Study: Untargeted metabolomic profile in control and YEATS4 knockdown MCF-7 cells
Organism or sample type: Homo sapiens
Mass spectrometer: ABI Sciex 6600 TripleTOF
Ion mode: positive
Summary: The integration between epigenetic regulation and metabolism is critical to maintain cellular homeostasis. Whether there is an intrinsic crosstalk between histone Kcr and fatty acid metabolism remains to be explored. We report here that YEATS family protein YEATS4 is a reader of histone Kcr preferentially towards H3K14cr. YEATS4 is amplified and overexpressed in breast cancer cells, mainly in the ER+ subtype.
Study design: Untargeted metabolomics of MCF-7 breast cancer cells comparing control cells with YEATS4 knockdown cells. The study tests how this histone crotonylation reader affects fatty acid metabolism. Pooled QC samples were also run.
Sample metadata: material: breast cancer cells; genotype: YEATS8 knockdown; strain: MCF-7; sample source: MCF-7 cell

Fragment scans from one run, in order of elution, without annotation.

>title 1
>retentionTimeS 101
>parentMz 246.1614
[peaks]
55.055/29
57.070/20
58.996/83
61.012/6
67.055/54
69.072/79
73.012/9
74.007/7
76.022/24
79.054/10
81.071/53
83.087/48
87.028/58
88.023/13
90.040/5
99.029/12
101.046/18
105.004/23
116.057/14
142.164/100
200.151/34
229.130/12

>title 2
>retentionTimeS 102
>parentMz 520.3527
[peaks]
45.034/20
70.064/3
87.046/10
89.063/83
131.075/6
133.089/100
142.161/3
175.103/3
177.117/38
184.078/5
221.145/21
239.162/3
265.179/3
283.188/3
337.675/3
415.264/5
459.294/5
482.892/3
499.094/3
503.323/21

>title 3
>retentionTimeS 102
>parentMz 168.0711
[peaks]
41.038/3
53.040/11
65.040/8
67.056/46
77.040/11
79.055/8
93.059/4
94.069/100
95.050/2
106.068/21
122.063/57
148.041/3
150.061/96

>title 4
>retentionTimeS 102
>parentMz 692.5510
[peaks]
184.080/100
692.554/47

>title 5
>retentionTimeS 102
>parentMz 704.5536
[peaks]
184.080/100
704.551/55

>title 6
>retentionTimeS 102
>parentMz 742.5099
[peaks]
184.080/47
601.544/4
704.555/100

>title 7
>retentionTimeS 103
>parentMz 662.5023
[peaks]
44.056/3
117.095/3
125.002/3
184.082/36
211.207/3
223.990/3
224.148/3
280.280/3
285.252/3
311.277/3
408.263/3
450.305/3
521.480/100
607.650/3

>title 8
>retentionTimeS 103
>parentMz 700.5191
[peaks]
80.978/1
86.097/3
125.004/1
146.983/6
184.078/65
185.088/1
221.091/1
320.146/1
472.308/1
495.458/4
515.863/1
517.457/7
521.474/4
537.507/1
559.495/7
641.448/18
698.353/1
700.520/100

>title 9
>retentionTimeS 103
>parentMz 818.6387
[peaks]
86.105/11
184.078/100
185.084/16
191.144/6
204.836/6
267.831/6
270.846/6
309.741/6
374.047/6
384.943/6
386.339/6
476.352/11
495.449/11
641.444/11
642.395/11
677.568/21
700.509/29
774.575/11
784.620/11
791.500/16
800.600/16
801.567/16

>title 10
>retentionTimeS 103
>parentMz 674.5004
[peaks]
184.076/100
260.127/9
418.308/8
421.654/8
422.033/8
422.786/8
424.024/8
424.983/8
429.141/8
433.827/8
434.328/8
436.871/8
438.473/8
441.170/8
442.109/8
442.455/8
477.730/9
533.484/27
566.230/9
571.620/9
652.522/9
674.509/36

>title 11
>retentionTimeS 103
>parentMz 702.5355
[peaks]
184.080/100
561.512/4
702.541/53

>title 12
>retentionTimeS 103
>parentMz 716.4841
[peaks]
184.078/63
575.528/100
702.541/10

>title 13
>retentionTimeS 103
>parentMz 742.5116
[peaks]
86.098/7
146.988/3
162.958/5
184.078/81
196.082/3
306.293/3
337.285/3
339.306/3
476.333/3
478.347/3
559.432/3
575.525/100
599.532/3
600.538/3
601.540/95
657.431/3
682.482/3
683.430/31
705.569/3
716.549/36
727.550/3
742.512/90

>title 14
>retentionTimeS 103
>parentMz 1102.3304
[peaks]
184.084/15
196.826/8
202.944/8
213.190/8
232.187/8
248.111/8
251.938/8
300.265/8
309.855/8
312.948/8
315.713/8
319.787/15
328.951/8
352.220/8
363.691/8
407.701/15
468.453/15
601.540/100
654.077/15
683.456/30
742.543/77
1006.001/15

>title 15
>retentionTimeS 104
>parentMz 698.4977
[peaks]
86.100/3
184.078/30
207.043/3
221.091/3
237.227/3
347.159/3
452.294/5
476.539/3
515.423/5
547.497/100
557.466/3
639.421/6
688.524/3

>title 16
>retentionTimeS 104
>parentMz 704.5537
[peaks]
184.080/100
704.555/59

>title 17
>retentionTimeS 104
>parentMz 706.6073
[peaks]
184.080/100
185.082/5
186.084/2
704.555/12

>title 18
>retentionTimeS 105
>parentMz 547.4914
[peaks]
55.056/6
57.069/3
67.058/3
69.070/4
73.066/3
81.074/11
83.087/8
93.074/4
95.088/15
97.103/8
109.109/4
111.120/7
121.105/8
123.121/8
135.120/8
137.134/4
149.138/6
163.116/3
177.123/3
219.220/7
237.229/15
547.497/100

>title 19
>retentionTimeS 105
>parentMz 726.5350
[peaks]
86.098/3
146.985/3
184.080/3
521.480/2
543.460/6
667.458/19
726.539/100

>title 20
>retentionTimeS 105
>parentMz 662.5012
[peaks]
184.080/27
211.211/4
237.240/4
280.259/4
426.276/4
521.474/100
662.508/10

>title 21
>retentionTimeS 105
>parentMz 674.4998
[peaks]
43.941/3
86.096/3
95.088/3
104.113/3
105.939/3
123.016/3
125.006/3
133.110/3
156.149/3
184.078/100
204.027/3
216.034/3
234.755/3
289.749/3
311.267/3
338.825/3
363.316/3
399.887/3
401.234/3
521.468/13
533.478/18
662.559/5

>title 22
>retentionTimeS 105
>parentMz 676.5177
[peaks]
86.097/2
184.080/100
535.492/3
676.522/40

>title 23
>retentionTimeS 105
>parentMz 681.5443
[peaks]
86.098/3
184.078/100
185.082/36
186.084/21
187.092/6
535.492/4
608.416/3
664.495/4
676.519/56
681.554/53

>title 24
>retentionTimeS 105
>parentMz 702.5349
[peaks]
184.080/100
561.509/3
702.534/53

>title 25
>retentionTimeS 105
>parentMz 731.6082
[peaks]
184.080/100
185.082/10

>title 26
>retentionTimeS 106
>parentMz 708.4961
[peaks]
86.097/3
184.082/100
185.081/28
186.086/14

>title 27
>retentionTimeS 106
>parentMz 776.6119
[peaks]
161.140/1
184.082/65
185.079/8
186.082/3
304.189/1
522.380/2
635.546/2
678.516/1
708.571/35
717.464/1
718.560/1
732.567/1
742.551/1
746.608/1
756.579/1
758.610/9
776.614/100

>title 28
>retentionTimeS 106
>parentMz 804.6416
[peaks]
86.105/3
166.140/3
184.076/100
185.084/4
305.163/3
477.337/3
494.352/4
496.357/3
587.263/3
606.400/3
663.565/3
706.563/3
745.499/4
758.626/3
770.599/4
774.583/4
776.610/28
786.602/3

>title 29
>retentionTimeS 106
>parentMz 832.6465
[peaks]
60.086/3
184.082/100
185.082/3
212.117/3
221.093/3
281.064/3
355.088/5
356.090/3
415.055/3
429.092/3
452.500/3
522.380/3
525.387/3
622.442/8
715.332/3
788.598/3
804.578/16
815.590/3
830.079/3

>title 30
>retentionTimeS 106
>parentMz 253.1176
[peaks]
55.934/21
56.927/21
69.053/25
81.048/50
84.050/25
96.084/50
117.060/25
118.062/25
119.144/50
137.102/25
145.086/50
147.102/25
156.159/25
157.082/100
164.104/25
173.076/50
175.801/50
185.078/50
208.089/25
209.086/25
225.108/25
235.147/25
